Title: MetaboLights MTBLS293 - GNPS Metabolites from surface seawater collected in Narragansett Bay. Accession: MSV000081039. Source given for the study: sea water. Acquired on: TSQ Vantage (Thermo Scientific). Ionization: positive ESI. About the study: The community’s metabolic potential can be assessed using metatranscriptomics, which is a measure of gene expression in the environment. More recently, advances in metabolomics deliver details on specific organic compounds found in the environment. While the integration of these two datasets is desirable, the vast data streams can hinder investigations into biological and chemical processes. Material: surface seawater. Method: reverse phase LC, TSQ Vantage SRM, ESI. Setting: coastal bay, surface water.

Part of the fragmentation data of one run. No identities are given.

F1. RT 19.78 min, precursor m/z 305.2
- LARGE: 145.0; 187.0; 217.2; 287.1; 305.2
- MEDIUM: 213.4; 222.9; 231.1; 233.4; 245.1; 249.3; 254.8; 261.4; 263.0; 263.8; 269.1; 272.7; 289.9
- SMALL: 192.2; 259.2; 273.4; 277.6

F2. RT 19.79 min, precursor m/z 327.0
- LARGE: 250.9
- MEDIUM: 174.9; 233.0; 269.3; 270.2; 309.2; 327.3
- SMALL: 98.8; 101.0; 225.1; 228.1; 243.3; 245.2; 258.9; 263.0; 271.2; 285.3; 291.2; 299.3; 306.2; 308.7; 317.6

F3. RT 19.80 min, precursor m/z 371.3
- LARGE: 128.9; 240.8; 259.2; 325.1; 353.2; 371.3
- MEDIUM: 147.0; 149.1; 257.4; 260.9; 269.0; 283.1; 290.4; 294.3; 309.0; 311.2; 321.5; 327.2; 330.2; 334.7; 343.3
- SMALL: 195.0

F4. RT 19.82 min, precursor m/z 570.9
- LARGE: 316.9; 318.9
- MEDIUM: 317.9; 530.9; 564.7
- SMALL: 197.3; 293.1; 359.4; 367.6; 419.0; 445.2; 513.5; 526.7; 538.1; 554.2; 555.1; 555.8; 558.1

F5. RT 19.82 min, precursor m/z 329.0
- LARGE: 250.9; 252.8
- MEDIUM: 99.0; 174.8; 177.0; 310.4; 311.1
- SMALL: 156.2; 209.3; 237.2; 245.2; 250.3; 252.0; 283.3; 284.2; 284.7; 287.2; 294.3; 297.1

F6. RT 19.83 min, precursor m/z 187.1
- LARGE: 87.9; 108.9; 142.9; 145.8; 155.1; 187.0
- MEDIUM: 96.9; 104.9; 111.0; 115.0; 124.8; 130.1; 131.1; 141.1; 145.0; 150.0; 159.1; 165.1; 166.0; 167.1; 169.0; 170.0

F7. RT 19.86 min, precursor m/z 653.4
- LARGE: 468.3; 510.6; 528.6; 566.6; 635.0
- MEDIUM: 280.0; 282.1; 337.1; 571.8

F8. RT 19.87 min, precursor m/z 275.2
- LARGE: 119.0; 257.1
- MEDIUM: 122.9; 133.0; 145.2; 157.0; 159.2; 161.2; 173.0; 175.1; 185.2; 213.2; 215.1; 216.0; 229.0; 229.9; 232.1; 239.2; 275.5
- SMALL: 183.1; 196.8; 224.1

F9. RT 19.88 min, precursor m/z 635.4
- LARGE: 311.3; 419.4; 455.4
- MEDIUM: 287.4; 317.5; 327.1; 363.4; 379.7; 383.2; 495.2; 510.2; 528.3; 555.2; 573.1; 597.1; 607.1; 616.9
- SMALL: 200.8; 435.0; 437.1; 554.2; 566.7

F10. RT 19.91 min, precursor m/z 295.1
- LARGE: 201.0
- MEDIUM: 217.0; 295.1
- SMALL: 201.9; 219.1; 235.0; 277.2

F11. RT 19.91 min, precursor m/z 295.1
- LARGE: 201.0; 202.0
- MEDIUM: 217.0; 218.0; 295.0
- SMALL: 203.1; 219.0; 220.0; 235.0; 236.0; 237.0; 277.1

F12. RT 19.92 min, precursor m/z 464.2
- LARGE: 349.1; 359.3; 366.3; 387.3; 394.7; 422.8
- MEDIUM: 170.9; 181.0; 233.2; 267.1; 268.2; 285.4; 329.0; 390.5; 404.9; 409.0; 446.1; 447.2; 464.4
- SMALL: 201.4; 365.8

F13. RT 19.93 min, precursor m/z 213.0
- LARGE: 119.0; 166.8; 170.1; 195.0; 213.0
- MEDIUM: 87.9; 93.8; 107.0; 120.0; 134.9; 157.0; 163.2; 171.0; 171.9; 177.1; 181.0; 185.2; 192.1; 194.1
- SMALL: 95.2; 131.1; 183.1

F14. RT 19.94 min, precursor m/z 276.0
- LARGE: 234.8; 258.0
- MEDIUM: 86.2; 105.1; 119.1; 138.3; 184.2; 193.3; 204.3; 205.1; 223.2; 231.5; 257.1; 259.1; 267.2; 270.3; 275.8; 276.3
- SMALL: 117.1; 118.2; 169.0; 216.2

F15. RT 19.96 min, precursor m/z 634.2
- LARGE: 524.7; 577.8; 588.1; 616.5; 625.0
- MEDIUM: 374.9; 435.1; 552.3; 565.2
- SMALL: 617.4

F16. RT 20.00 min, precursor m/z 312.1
- LARGE: 312.3
- MEDIUM: 114.0; 187.0; 226.2; 229.1; 252.2; 255.3; 266.2; 267.1; 270.0; 271.0; 287.1; 294.1
- SMALL: 132.0; 144.1; 145.0; 198.2; 236.2; 242.0; 276.2; 281.7; 295.1

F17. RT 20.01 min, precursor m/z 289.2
- LARGE: 145.0; 216.4; 221.0; 243.1; 247.3; 247.9; 271.2; 275.4; 289.1
- MEDIUM: 109.0; 117.9; 213.3; 225.0; 229.7; 253.0; 256.9; 280.1
- SMALL: 131.2; 133.1; 189.2; 231.0; 244.0

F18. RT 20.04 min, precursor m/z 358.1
- LARGE: 317.0
- MEDIUM: 260.3; 311.3; 313.2; 339.3; 340.1; 342.5; 358.5
- SMALL: 110.9; 121.1; 158.9; 161.0; 198.1; 277.3; 286.2; 297.3; 298.3; 313.9; 322.0; 322.9; 327.7; 329.3

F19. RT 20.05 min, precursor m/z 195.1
- LARGE: 153.9; 166.0; 167.0; 195.1
- MEDIUM: 179.1; 180.0
- SMALL: 89.0; 121.0; 133.0; 135.0; 136.1; 138.0; 150.9; 152.9; 162.9; 177.0

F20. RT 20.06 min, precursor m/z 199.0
- LARGE: 68.9; 81.0; 82.9; 95.0; 97.0; 107.0; 121.0; 157.9; 181.2; 199.2
- MEDIUM: 71.8; 78.9; 86.0; 92.9; 98.1; 99.9; 111.0; 114.1; 124.9; 128.0; 138.2; 157.0

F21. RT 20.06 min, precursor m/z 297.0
- LARGE: 201.0; 202.0
- MEDIUM: 203.2; 217.1; 218.1; 278.1; 279.3; 297.0
- SMALL: 195.2; 199.0; 200.0; 207.3; 219.1; 220.2; 235.1; 235.8; 236.3; 237.1; 251.1; 252.1; 255.1; 255.8

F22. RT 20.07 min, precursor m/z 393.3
- LARGE: 151.0; 169.1; 347.0; 376.0; 393.2
- MEDIUM: 149.0; 149.9; 219.3; 245.4; 262.1; 262.8; 280.1; 281.1; 286.1; 301.2; 315.3; 322.7; 329.3; 333.6; 351.7; 374.5; 375.1

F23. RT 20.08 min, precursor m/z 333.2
- LARGE: 255.3; 315.2
- MEDIUM: 114.8; 137.0; 147.1; 149.0; 152.8; 171.1; 175.2; 210.9; 235.3; 269.2; 271.3; 277.4; 279.2; 297.2; 301.3; 305.2; 316.1; 332.9; 333.5
- SMALL: 292.1

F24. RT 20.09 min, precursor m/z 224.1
- LARGE: 178.0; 182.9
- MEDIUM: 165.0; 177.1; 206.2; 223.9
- SMALL: 78.8; 93.0; 108.9; 120.9; 127.1; 136.2; 148.1; 168.1; 179.2; 182.1; 200.7; 203.4; 206.9; 208.0; 209.8; 214.9

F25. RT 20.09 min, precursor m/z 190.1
- LARGE: 148.0; 148.9; 169.3; 173.1; 190.1
- MEDIUM: 107.1; 114.9; 118.2; 123.0; 129.0; 163.2; 172.0
- SMALL: 108.0; 132.4; 134.1; 145.0; 151.9; 156.2; 157.9; 161.2; 162.1; 178.3

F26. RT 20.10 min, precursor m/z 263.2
- LARGE: 217.1; 245.1
- MEDIUM: 111.0; 119.0; 133.2; 135.1; 151.1; 161.0; 189.1; 199.2; 213.3; 221.0; 227.1; 263.1
- SMALL: 107.0; 156.9; 174.9; 197.1; 203.1; 206.9; 209.1; 235.1

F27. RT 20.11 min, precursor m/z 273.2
- LARGE: 133.0; 167.1; 227.9; 255.2
- MEDIUM: 121.2; 171.2; 173.3; 189.2; 217.1; 222.1; 227.0; 231.1; 232.0; 237.4; 245.3; 254.7; 273.2
- SMALL: 105.0; 153.1; 157.2; 159.1; 213.1

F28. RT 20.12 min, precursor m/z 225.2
- LARGE: 100.0; 179.0; 183.8; 207.1; 225.3
- MEDIUM: 119.0; 143.1; 147.2; 148.1; 149.1; 151.1; 165.3; 169.1; 175.1; 177.9; 181.1; 182.9; 197.4; 204.1; 210.2; 212.9; 216.2

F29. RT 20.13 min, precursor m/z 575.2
- LARGE: 318.8; 320.8; 331.3; 349.3; 557.2
- MEDIUM: 217.3; 239.4; 249.2; 257.0; 319.8; 377.4; 395.2; 409.1; 423.4; 515.8; 528.8; 536.5; 554.7; 556.5; 557.9
- SMALL: 223.5; 488.5

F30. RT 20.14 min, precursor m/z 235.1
- LARGE: 179.0; 193.8; 217.1
- MEDIUM: 156.0; 193.1; 207.1; 235.3
- SMALL: 123.0; 128.9; 145.2; 154.1; 171.0; 175.2; 176.4; 189.1; 191.1; 192.0; 194.5; 212.0; 214.0; 215.0; 218.3

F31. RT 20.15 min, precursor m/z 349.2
- LARGE: 147.2; 303.1; 330.7; 331.3
- MEDIUM: 191.0; 199.2; 228.5; 251.1; 257.2; 262.2; 279.1; 289.2; 291.1; 295.2; 306.1; 307.9; 317.0; 317.6; 321.0; 349.2
- SMALL: 131.2; 229.8

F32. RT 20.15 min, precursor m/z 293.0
- LARGE: 219.2; 220.3; 251.0
- MEDIUM: 135.0; 211.1; 213.2; 215.3; 222.2; 224.1; 229.7; 237.2; 249.2; 251.8; 257.2; 261.1; 262.9; 268.0; 275.2; 281.3
- SMALL: 185.2; 277.5; 293.2

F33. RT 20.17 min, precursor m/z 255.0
- LARGE: 87.9; 211.1; 213.1; 237.1
- MEDIUM: 121.0; 130.0; 133.1; 149.1; 171.1; 195.1; 197.2; 212.2; 222.1; 235.9
- SMALL: 119.0; 141.0; 155.0; 169.2; 199.0; 209.1; 219.1; 255.1

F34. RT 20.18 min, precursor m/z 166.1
- LARGE: 151.0; 166.0
- MEDIUM: 119.9; 122.1; 124.0; 124.9; 148.0; 149.1
- SMALL: 106.9; 138.0; 145.0; 150.2

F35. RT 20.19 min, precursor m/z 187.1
- LARGE: 130.0; 131.1; 145.9; 187.2
- MEDIUM: 88.0; 124.9; 142.9; 166.3; 169.0
- SMALL: 73.9; 85.9; 96.9; 112.8; 114.9; 126.9; 134.9; 144.2; 145.0; 155.1; 159.1

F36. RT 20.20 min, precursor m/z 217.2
- LARGE: 156.9; 171.2; 175.0; 175.9; 185.1; 199.0; 217.1
- MEDIUM: 81.0; 93.0; 114.9; 117.0; 129.1; 131.1; 134.9; 147.1; 161.0; 173.2; 181.1; 189.1; 196.7; 199.9; 203.1

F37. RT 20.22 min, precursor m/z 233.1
- LARGE: 191.0; 233.0
- MEDIUM: 151.0; 175.1; 191.9; 201.1; 215.1; 217.2
- SMALL: 134.9; 143.0; 145.2; 157.9; 165.0; 171.2; 173.0; 187.1; 188.2; 190.1; 208.2; 212.1; 215.9; 221.3

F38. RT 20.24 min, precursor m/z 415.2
- LARGE: 119.0; 295.0; 397.3
- MEDIUM: 132.9; 151.1; 199.1; 224.9; 229.3; 246.8; 251.2; 277.0; 279.0; 301.3; 302.3; 333.9; 346.9; 358.9; 369.1; 371.2; 378.9; 382.4; 415.3

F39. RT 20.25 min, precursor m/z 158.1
- LARGE: 102.0; 158.1
- MEDIUM: 116.9
- SMALL: 71.9; 74.1; 76.0; 96.8; 99.0; 100.0; 106.9; 112.1; 113.1; 113.9; 130.2; 137.1; 140.2; 146.0

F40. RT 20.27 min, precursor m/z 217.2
- LARGE: 112.1; 136.2; 157.0; 157.9; 174.7; 177.1; 200.0; 201.0
- MEDIUM: 89.9; 115.0; 116.0; 146.0; 148.1; 148.8; 152.1; 153.5; 159.1; 167.8; 170.1; 175.9; 185.3; 203.1

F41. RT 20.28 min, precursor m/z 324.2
- LARGE: 268.1; 269.1
- MEDIUM: 307.2
- SMALL: 207.1; 212.1; 213.1; 241.2; 261.3; 265.0; 297.1

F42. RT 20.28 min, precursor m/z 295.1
- LARGE: 201.0; 295.1
- MEDIUM: 202.0; 217.0; 219.0; 277.3
- SMALL: 135.0; 182.0; 199.2; 203.2; 218.2; 226.9; 228.0; 231.2; 235.1; 238.2; 248.9; 254.0; 259.3; 267.1; 273.2; 285.9

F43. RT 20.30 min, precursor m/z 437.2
- LARGE: 303.1; 391.1; 437.2
- MEDIUM: 304.2; 407.1; 419.2
- SMALL: 140.9; 149.0; 159.0; 231.2; 239.1; 244.3; 325.4; 352.4; 377.5; 380.9; 392.2; 408.1; 418.3; 430.2

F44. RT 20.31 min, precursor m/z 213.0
- LARGE: 119.1; 166.9; 171.9; 185.0; 195.0; 213.0
- MEDIUM: 84.8; 87.9; 94.1; 107.0; 113.1; 139.0; 139.9; 148.9; 155.0; 157.1; 170.2; 171.1; 177.1; 194.2; 198.2; 201.1

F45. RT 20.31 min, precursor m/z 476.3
- LARGE: 415.0; 431.9; 458.1
- MEDIUM: 317.3; 335.3; 393.2; 416.4; 418.3; 423.1; 429.0; 434.8; 441.4; 457.2; 476.5
- SMALL: 346.5; 369.1; 395.8; 419.5; 426.2; 430.0; 431.3; 440.8

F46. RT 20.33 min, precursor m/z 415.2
- LARGE: 119.0; 120.0; 295.0; 296.0
- MEDIUM: 127.0; 133.0; 134.0; 144.9; 251.1; 277.0; 278.0; 279.2; 398.1
- SMALL: 128.0; 151.0; 216.9; 247.1; 248.0; 252.0; 258.9; 280.3; 349.1

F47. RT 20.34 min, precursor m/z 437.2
- LARGE: 303.1
- MEDIUM: 304.1; 407.4; 437.2
- SMALL: 159.0; 243.2; 244.1; 273.0; 305.1; 371.6; 377.3; 378.2; 406.8; 408.3; 419.4; 423.1

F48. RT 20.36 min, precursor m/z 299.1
- LARGE: 134.9; 164.9
- MEDIUM: 128.9; 147.0; 280.9
- SMALL: 107.1; 119.0; 173.0; 184.9; 203.1; 213.2; 225.2; 239.1; 245.4; 253.1; 258.0; 263.1; 279.9; 299.2

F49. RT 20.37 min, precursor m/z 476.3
- LARGE: 416.4; 433.0; 459.2
- MEDIUM: 336.2; 360.2; 371.2; 414.6; 415.8; 430.1; 431.1; 432.0; 440.1; 441.5; 445.3; 458.1; 476.3
- SMALL: 299.2; 318.2; 395.4; 405.5; 446.4; 449.6

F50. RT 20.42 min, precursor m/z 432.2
- LARGE: 300.0; 367.2; 417.1
- MEDIUM: 300.7
- SMALL: 375.0; 388.3; 392.9; 416.1

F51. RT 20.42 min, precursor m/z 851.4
- LARGE: 437.2; 438.4
- SMALL: 585.2

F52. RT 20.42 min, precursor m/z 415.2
- LARGE: 119.1; 120.1; 297.0; 399.2
- MEDIUM: 121.0; 127.0; 133.0; 133.8; 135.1; 184.2; 260.9; 279.0; 294.9; 296.0; 301.3; 311.3; 335.2; 371.2; 388.6; 398.6
- SMALL: 372.3; 378.9

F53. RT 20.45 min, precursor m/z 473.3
- LARGE: 341.5; 348.1; 401.2; 413.1; 415.3; 430.1; 431.3; 437.0; 441.5; 455.1
- MEDIUM: 163.2; 173.0; 185.5; 267.2; 320.3; 337.2; 373.2; 375.2; 391.0; 427.2; 428.2
- SMALL: 264.7

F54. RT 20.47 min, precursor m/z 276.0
- LARGE: 189.3; 234.6; 235.2; 241.3; 248.2; 257.1; 258.0; 259.1; 276.3
- MEDIUM: 94.0; 94.9; 142.0; 159.2; 161.3; 162.3; 164.0; 193.1; 194.2; 207.9; 219.9; 230.2; 232.0

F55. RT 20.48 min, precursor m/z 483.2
- LARGE: 214.9; 266.2; 283.0; 377.1; 416.0; 442.8; 465.4; 466.3
- MEDIUM: 296.2; 300.4; 345.1; 370.8; 398.5; 424.3; 447.6; 449.5

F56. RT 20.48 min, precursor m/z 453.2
- LARGE: 265.5; 284.3; 334.4; 355.3; 356.7; 374.2; 407.0; 408.0; 411.2; 412.0; 435.2
- MEDIUM: 201.9; 258.8; 316.9; 330.6; 366.1; 373.3; 375.2; 410.3; 420.0; 434.2; 439.1

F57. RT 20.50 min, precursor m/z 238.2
- LARGE: 193.0; 195.7; 215.2; 220.2; 238.2
- MEDIUM: 83.2; 88.1; 133.0; 157.1; 159.2; 160.0; 164.0; 165.0; 167.3; 178.3; 179.0; 182.1; 185.0; 208.1; 221.1
- SMALL: 168.4; 202.2

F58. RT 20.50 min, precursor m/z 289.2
- LARGE: 221.0; 230.9; 243.0; 247.3; 271.0; 289.1
- MEDIUM: 109.0; 145.0; 149.3; 158.9; 175.4; 179.2; 199.2; 209.4; 219.1; 227.2; 229.2; 233.3; 234.1; 245.3; 249.1; 268.6

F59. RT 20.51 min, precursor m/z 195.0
- LARGE: 153.9; 166.0
- MEDIUM: 134.9; 167.1; 179.1; 195.1
- SMALL: 58.0; 88.9; 121.0; 133.1; 136.0; 138.0; 147.9; 149.0; 150.1; 151.0; 153.0; 173.9; 177.1; 178.1; 180.1; 183.3

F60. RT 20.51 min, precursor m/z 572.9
- LARGE: 317.0; 319.0
- MEDIUM: 246.8; 318.4; 379.2; 443.0; 456.6; 478.8; 490.4; 491.1; 495.3; 514.5; 526.2; 527.9; 529.4; 554.9
- SMALL: 465.3; 536.9; 572.8

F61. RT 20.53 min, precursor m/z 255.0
- LARGE: 87.8; 237.1
- MEDIUM: 130.1; 171.0; 195.1; 213.0; 226.1; 236.2
- SMALL: 109.1; 149.1; 155.3; 161.4; 169.1; 185.1; 198.9; 205.1; 211.3; 225.1; 227.2; 234.0; 235.0; 255.2

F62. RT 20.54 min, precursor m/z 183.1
- LARGE: 104.9; 141.8
- MEDIUM: 165.0
- SMALL: 81.1; 95.0; 121.1; 123.1; 137.1; 155.0; 162.2; 163.1; 182.8

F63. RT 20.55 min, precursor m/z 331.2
- LARGE: 295.4; 313.2; 331.3
- MEDIUM: 175.2; 187.0; 197.1; 202.9; 217.1; 249.2; 259.3; 259.9; 271.3; 277.2; 289.3; 294.9; 299.1; 312.5; 316.3
- SMALL: 111.0; 147.0; 250.9; 261.2
